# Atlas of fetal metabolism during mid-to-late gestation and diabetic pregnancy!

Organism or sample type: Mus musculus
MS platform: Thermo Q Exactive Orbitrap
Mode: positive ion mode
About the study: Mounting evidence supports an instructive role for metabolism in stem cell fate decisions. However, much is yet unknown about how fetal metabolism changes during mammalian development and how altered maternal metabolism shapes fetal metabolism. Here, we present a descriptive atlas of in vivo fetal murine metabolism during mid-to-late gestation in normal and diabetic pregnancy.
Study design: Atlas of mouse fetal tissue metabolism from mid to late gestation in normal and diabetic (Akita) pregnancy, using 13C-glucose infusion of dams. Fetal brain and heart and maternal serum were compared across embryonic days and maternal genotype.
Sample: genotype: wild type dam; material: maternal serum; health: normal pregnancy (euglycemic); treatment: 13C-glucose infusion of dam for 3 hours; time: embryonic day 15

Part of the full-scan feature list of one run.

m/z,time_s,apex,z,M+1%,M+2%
248.148,113,2.1e5,-,-,-
186.112,116,3.7e5,-,-,-
230.174,116,3.6e5,-,-,-
198.148,116,3.2e5,-,-,-
300.179,116,2.8e5,-,-,-
239.175,116,2.8e5,-,-,-
334.478,116,2.3e5,-,-,-
128.107,116,1.9e5,-,-,-
316.174,116,1.8e5,-,-,-
314.146,116,1.3e5,-,-,-
302.159,119,4.1e5,-,-,-
226.143,119,3.3e5,-,-,-
630.505,119,3.1e5,-,-,-
227.127,119,3.0e5,-,-,-
121.101,119,2.9e5,-,-,-
143.106,119,2.8e5,-,-,-
199.107,119,2.6e5,-,-,-
213.159,119,2.2e5,-,-,-
185.117,119,2.1e5,-,-,-
140.107,119,2.1e5,-,-,-
342.310,122,3.2e5,-,-,-
395.362,124,3.1e5,-,-,-
217.171,124,2.3e5,-,-,-
137.080,124,2.2e5,-,-,-
311.304,124,1.5e5,-,-,-
231.058,127,2.0e5,-,-,-
386.344,127,1.1e5,-,-,-
197.093,130,2.6e5,-,-,-
282.313,130,2.1e5,-,-,-
183.112,130,1.9e5,-,-,-
170.096,130,1.5e5,-,-,-
313.320,133,3.0e5,1,23,-
282.247,133,2.5e5,-,-,-
460.280,133,1.2e5,-,-,-
439.351,133,1.0e5,-,-,-
192.032,133,9.1e4,-,-,-
229.154,133,8.0e4,-,-,-
385.341,136,3.4e5,-,-,-
192.123,136,2.6e5,-,-,-
162.112,136,2.1e5,-,-,-
202.052,136,1.4e5,-,-,-
181.060,136,1.2e5,-,-,-
138.091,136,9.9e4,-,-,-
212.128,136,8.8e4,-,-,-
461.335,136,8.1e4,-,-,-
175.115,136,6.5e4,-,-,-
332.330,139,3.9e5,1,25,-
190.107,139,3.5e5,-,-,-
590.358,139,3.2e5,1,39,-
245.037,139,1.0e5,-,-,-
189.131,139,8.8e4,-,-,-
100.076,142,3.7e5,-,-,-
166.032,142,1.5e5,-,-,-
132.102,142,1.5e5,-,-,-
251.048,142,9.6e4,-,-,-
190.049,145,3.2e5,-,-,-
218.174,145,3.1e5,-,-,-
86.060,145,2.3e5,-,-,-
207.122,145,8.0e4,-,-,-
532.353,145,7.0e4,-,-,-
209.157,149,1.6e5,-,-,-
277.117,149,5.6e4,-,-,-
192.227,152,1.5e5,-,-,-
127.050,152,7.7e4,-,-,-
243.097,152,6.4e4,-,-,-
518.338,152,5.1e4,-,-,-
154.097,152,4.3e4,-,-,-
404.325,155,3.3e5,1,31,-
282.152,155,2.7e5,-,-,-
150.058,155,2.5e5,-,-,-
136.039,155,2.4e5,-,-,-
124.052,155,1.0e5,-,-,-
124.097,155,1.0e5,-,-,-
429.313,155,5.8e4,-,-,-
402.310,155,5.5e4,-,-,-
432.236,155,4.1e4,-,-,-
279.122,155,3.6e4,-,-,-
154.049,158,2.6e5,-,-,-
609.342,158,1.8e5,1,42,-
123.040,158,1.6e5,-,-,-
282.324,158,1.5e5,-,-,-
123.091,158,1.1e5,-,-,-
175.047,158,1.1e5,-,-,-
123.050,158,7.0e4,-,-,-
383.216,158,5.2e4,-,-,-
202.149,158,5.1e4,-,-,-
828.547,158,4.7e4,-,-,-
275.105,158,3.2e4,-,-,-
160.096,161,3.5e5,-,-,-
123.019,161,1.6e5,-,-,-
153.045,161,9.6e4,-,-,-
176.127,161,8.9e4,-,-,-
282.341,161,8.3e4,-,-,-
190.086,161,8.0e4,-,-,-
197.057,161,4.9e4,-,-,-
244.997,161,4.4e4,-,-,-
236.072,161,3.8e4,-,-,-
162.058,164,3.1e5,-,-,-
309.325,164,2.9e5,1,22,-
176.037,164,1.9e5,-,-,-
130.086,164,1.5e5,-,-,-
262.023,164,1.5e5,-,-,-
123.069,164,1.5e5,-,-,-
282.408,164,1.4e5,-,-,-
434.336,164,1.4e5,1,37,-
159.112,164,1.1e5,-,-,-
123.051,164,6.5e4,-,-,-
177.065,164,6.2e4,-,-,-
318.278,164,5.9e4,-,-,-
273.084,164,4.6e4,-,-,-
202.212,164,4.5e4,-,-,-
269.089,164,4.2e4,-,-,-
832.581,164,3.7e4,-,-,-
225.109,164,3.4e4,-,-,-
350.170,164,3.3e4,-,-,-
212.105,164,3.3e4,-,-,-
188.091,167,1.9e5,-,-,-
231.133,167,1.5e5,-,-,-
178.053,167,1.1e5,-,-,-
116.071,167,1.1e5,-,-,-
130.065,167,7.3e4,-,-,-
220.136,167,5.7e4,-,-,-
217.106,167,4.5e4,-,-,-
147.076,167,4.3e4,-,-,-
410.096,167,3.7e4,-,-,-
380.085,170,1.5e5,-,-,-
206.084,170,1.1e5,-,-,-
254.159,170,6.4e4,-,-,-
212.083,170,4.9e4,-,-,-
153.058,170,4.4e4,-,-,-
160.042,170,4.1e4,-,-,-
199.107,170,2.3e4,-,-,-
271.074,173,1.6e5,-,-,-
139.050,173,1.4e5,-,-,-
212.103,173,8.1e4,-,-,-
153.115,173,5.9e4,-,-,-
211.143,173,5.5e4,-,-,-
146.007,173,3.4e4,-,-,-
441.150,173,3.3e4,-,-,-
170.081,173,3.2e4,-,-,-
145.979,173,3.1e4,-,-,-
232.153,176,4.1e5,1,12,-
144.065,176,2.5e5,1,8,-
142.086,176,1.6e5,-,-,-
212.061,176,6.9e4,-,-,-
195.076,176,3.9e4,-,-,-
277.063,176,3.6e4,-,-,-
445.163,176,2.9e4,-,-,-
248.028,176,2.8e4,-,-,-
281.294,179,2.8e5,-,-,-
286.102,179,2.2e5,1,15,-
148.133,179,2.1e5,-,-,-
109.032,179,6.2e4,-,-,-
320.293,179,4.8e4,-,-,-
209.068,179,2.7e4,-,-,-
189.123,179,2.3e4,-,-,-
85.065,179,2.2e4,-,-,-
178.089,179,2.1e4,-,-,-
115.050,179,1.8e4,-,-,-
168.065,183,2.8e5,-,-,-
169.060,183,2.6e5,1,7,-
168.101,183,9.9e4,-,-,-
154.060,183,8.3e4,-,-,-
212.011,183,6.1e4,-,-,-
118.122,183,4.9e4,-,-,-
377.144,183,4.1e4,-,-,-
150.054,183,3.9e4,-,-,-
308.084,183,2.4e4,-,-,-
462.149,183,2.3e4,-,-,-
223.096,183,2.0e4,-,-,-
151.061,186,1.2e5,-,-,-
219.018,186,8.6e4,-,-,-
240.999,186,2.6e4,-,-,-
113.071,186,2.5e4,-,-,-
206.066,186,2.1e4,-,-,-
161.100,186,1.7e4,-,-,-
283.102,189,1.3e5,-,-,-
221.014,189,3.1e4,-,-,-
329.003,189,2.8e4,-,-,-
218.121,189,2.5e4,-,-,-
164.037,189,2.3e4,-,-,-
434.037,189,2.3e4,-,-,-
236.044,189,2.0e4,-,-,-
212.116,189,2.0e4,-,-,-
228.062,192,1.4e5,1,15,-
192.065,192,7.8e4,-,-,-
237.122,192,5.7e4,-,-,-
251.138,192,4.3e4,-,-,-
136.075,192,3.5e4,-,-,-
250.044,192,3.1e4,-,-,-
246.073,192,2.7e4,-,-,-
312.129,192,2.7e4,-,-,-
182.081,192,2.4e4,-,-,-
376.185,192,2.0e4,-,-,-
214.047,192,1.9e4,-,-,-
178.086,192,1.6e4,-,-,-
224.091,195,3.3e5,1,14,4
309.143,195,1.6e5,1,19,-
188.070,195,1.3e5,1,12,-
244.036,195,8.6e4,-,-,-
134.081,195,4.0e4,-,-,-
150.112,195,3.7e4,-,-,-
254.101,195,2.8e4,-,-,-
327.154,195,2.3e4,-,-,-
74.097,195,1.8e4,-,-,-
275.141,195,1.6e4,-,-,-
277.198,195,1.4e4,-,-,-
160.075,198,8.0e4,-,-,-
128.070,198,3.9e4,-,-,-
102.055,198,3.8e4,-,-,-
391.959,198,2.2e4,-,-,-
139.111,198,1.6e4,-,-,-
230.101,198,1.2e4,-,-,-
242.099,201,1.1e5,-,-,-
104.059,201,1.4e4,-,-,-
113.035,205,4.7e4,-,-,-
231.083,205,4.0e4,-,-,-
228.268,205,3.3e4,-,-,-
134.066,205,1.9e4,-,-,-
206.159,205,1.8e4,-,-,-
163.079,205,1.3e4,-,-,-
217.117,208,1.8e5,-,-,-
256.164,208,1.0e5,-,-,-
257.112,208,6.2e4,-,-,-
212.086,208,6.1e4,-,-,-
339.099,208,4.8e4,-,-,-
253.263,208,2.9e4,-,-,-
234.150,208,2.4e4,-,-,-
197.128,208,2.3e4,-,-,-
165.086,208,2.2e4,-,-,-
227.102,208,2.1e4,-,-,-
135.026,208,2.0e4,-,-,-
340.102,208,1.9e4,-,-,-
401.246,208,1.8e4,-,-,-
231.142,208,1.4e4,-,-,-
257.980,211,8.0e4,-,-,-
248.069,211,7.5e4,-,-,-
151.086,211,7.4e4,-,-,-
180.086,211,5.6e4,-,-,-
156.041,211,5.2e4,-,-,-
251.076,211,4.8e4,-,-,-
261.028,211,4.5e4,-,-,-
268.103,211,3.7e4,-,-,-
226.127,211,3.0e4,-,-,-
231.043,211,2.9e4,-,-,-
177.111,211,2.7e4,-,-,-
88.022,211,2.6e4,-,-,-
273.953,211,2.4e4,-,-,-
620.314,211,2.2e4,-,-,-
253.024,211,2.1e4,-,-,-
197.068,211,2.0e4,-,-,-
262.192,211,1.8e4,-,-,-
122.027,211,1.6e4,-,-,-
227.211,211,1.5e4,-,-,-
279.100,211,1.3e4,-,-,-
258.107,214,2.1e5,1,10,-
267.096,214,4.8e4,-,-,-
217.081,214,3.2e4,-,-,-
210.142,214,2.0e4,-,-,-
313.982,214,1.8e4,-,-,-
220.082,214,1.6e4,-,-,-
240.070,214,1.5e4,-,-,-
172.107,214,1.4e4,-,-,-
239.138,218,4.1e5,1,14,-
124.039,218,1.3e5,-,-,-
242.113,218,8.6e4,-,-,-
126.066,218,4.6e4,-,-,-
134.044,218,2.6e4,-,-,-
323.180,218,1.7e4,-,-,-
189.148,218,1.6e4,-,-,-
245.026,218,1.5e4,-,-,-
200.164,221,7.4e4,-,-,-
250.127,221,6.8e4,1,25,-
139.042,221,6.5e4,-,-,-
213.052,221,5.0e4,-,-,-
210.168,221,3.7e4,-,-,-
135.075,221,3.3e4,-,-,-
210.123,221,3.2e4,-,-,-
384.178,221,3.2e4,-,-,-
176.091,224,8.1e4,-,-,-
276.195,224,6.7e4,-,-,-
371.157,224,5.2e4,-,-,-
136.061,224,4.1e4,-,-,-
236.129,224,3.9e4,-,-,-
342.201,224,3.6e4,-,-,-
162.054,224,3.2e4,-,-,-
380.072,224,2.9e4,-,-,-
482.153,224,2.3e4,-,-,-
182.047,224,1.8e4,-,-,-
122.060,224,1.5e4,-,-,-
220.154,224,1.4e4,-,-,-
176.070,227,2.9e5,1,12,-
171.076,227,1.6e5,1,7,-
241.154,227,1.3e5,1,15,-
146.081,227,1.3e5,-,-,-
114.061,227,6.9e4,-,-,-
90.055,227,6.0e4,-,-,-
328.137,227,5.4e4,-,-,-
245.149,227,5.3e4,-,-,-
271.091,227,5.2e4,-,-,-
234.982,227,4.5e4,-,-,-
221.148,227,3.5e4,-,-,-
256.147,227,3.1e4,-,-,-
114.060,227,2.8e4,-,-,-
314.106,227,2.7e4,-,-,-
182.102,227,2.3e4,-,-,-
183.041,227,1.8e4,-,-,-
236.112,227,1.6e4,-,-,-
301.175,227,1.3e4,-,-,-
114.080,231,1.5e5,-,-,-
186.075,231,6.0e4,-,-,-
114.082,231,5.4e4,-,-,-
313.174,231,4.3e4,-,-,-
215.138,231,4.1e4,-,-,-
293.257,231,3.2e4,-,-,-
333.175,231,3.0e4,-,-,-
190.014,231,3.0e4,-,-,-
259.052,234,1.5e5,1,18,-
114.097,234,1.4e5,-,-,-
114.062,234,1.1e5,-,-,-
136.048,234,9.3e4,-,-,-
114.069,234,8.3e4,-,-,-
115.086,234,6.8e4,-,-,-
241.042,234,5.9e4,-,-,-
114.071,234,4.5e4,-,-,-
395.336,234,4.2e4,-,-,-
212.173,234,3.9e4,-,-,-
103.054,234,3.8e4,-,-,-
114.058,234,3.4e4,-,-,-
210.164,234,3.1e4,-,-,-
158.169,234,3.1e4,-,-,-
210.098,234,3.1e4,-,-,-
352.196,234,2.8e4,-,-,-
211.996,234,2.3e4,-,-,-
156.065,234,2.0e4,-,-,-
401.100,234,1.6e4,-,-,-
246.096,234,1.5e4,-,-,-
227.124,237,3.3e5,1,8,-
166.106,237,2.7e5,1,12,-
325.152,237,2.4e5,1,11,-
115.063,237,1.8e5,-,-,-
146.117,237,1.2e5,-,-,-
220.144,237,7.9e4,-,-,-
158.095,237,6.1e4,-,-,-
158.064,237,5.1e4,-,-,-
185.057,237,4.6e4,-,-,-
279.130,237,3.5e4,-,-,-
334.157,237,3.2e4,-,-,-
276.179,237,3.1e4,-,-,-
158.112,237,2.9e4,-,-,-
158.123,237,2.4e4,-,-,-
600.353,237,2.2e4,-,-,-
208.063,237,2.1e4,-,-,-
152.056,237,2.0e4,-,-,-
203.102,237,1.8e4,-,-,-
166.029,240,3.4e5,1,9,26
229.154,240,3.1e5,1,11,-
181.052,240,2.7e5,1,9,7
300.119,240,1.6e5,-,-,-
200.236,240,1.2e5,1,16,-
149.080,240,1.1e5,-,-,-
114.063,240,1.1e5,-,-,-
166.140,240,1.0e5,-,-,-
199.156,240,9.5e4,2,25,-
212.013,240,7.1e4,-,-,-
339.139,240,6.1e4,-,-,-
138.054,240,5.4e4,-,-,-
228.122,240,4.3e4,-,-,-
214.050,240,3.9e4,-,-,-
113.060,240,3.6e4,-,-,-
120.045,240,3.5e4,-,-,-
314.158,240,3.5e4,-,-,-
175.107,240,2.7e4,-,-,-
544.172,240,2.4e4,-,-,-
365.205,240,2.3e4,-,-,-
244.117,240,2.1e4,-,-,-
416.026,240,2.1e4,-,-,-
350.135,240,2.0e4,-,-,-
174.058,240,1.9e4,-,-,-
213.159,240,1.8e4,-,-,-
198.043,240,1.6e4,-,-,-
284.115,240,1.3e4,-,-,-
166.108,243,3.4e5,1,9,-
166.080,243,2.2e5,-,-,-
114.079,243,1.7e5,-,-,-
166.064,243,1.7e5,1,10,10
404.216,243,1.3e5,1,25,-
143.117,243,1.2e5,-,-,-
103.054,243,1.2e5,-,-,-
210.124,243,1.1e5,-,-,-
166.055,243,1.0e5,-,-,-
212.126,243,9.2e4,-,-,-
166.101,243,8.9e4,-,-,-
148.133,243,8.8e4,-,-,-
166.076,243,8.3e4,-,-,-
211.128,243,7.8e4,-,-,-
237.086,243,7.5e4,-,-,-
212.105,243,7.1e4,-,-,-
158.138,243,5.6e4,-,-,-
120.094,243,5.4e4,-,-,-
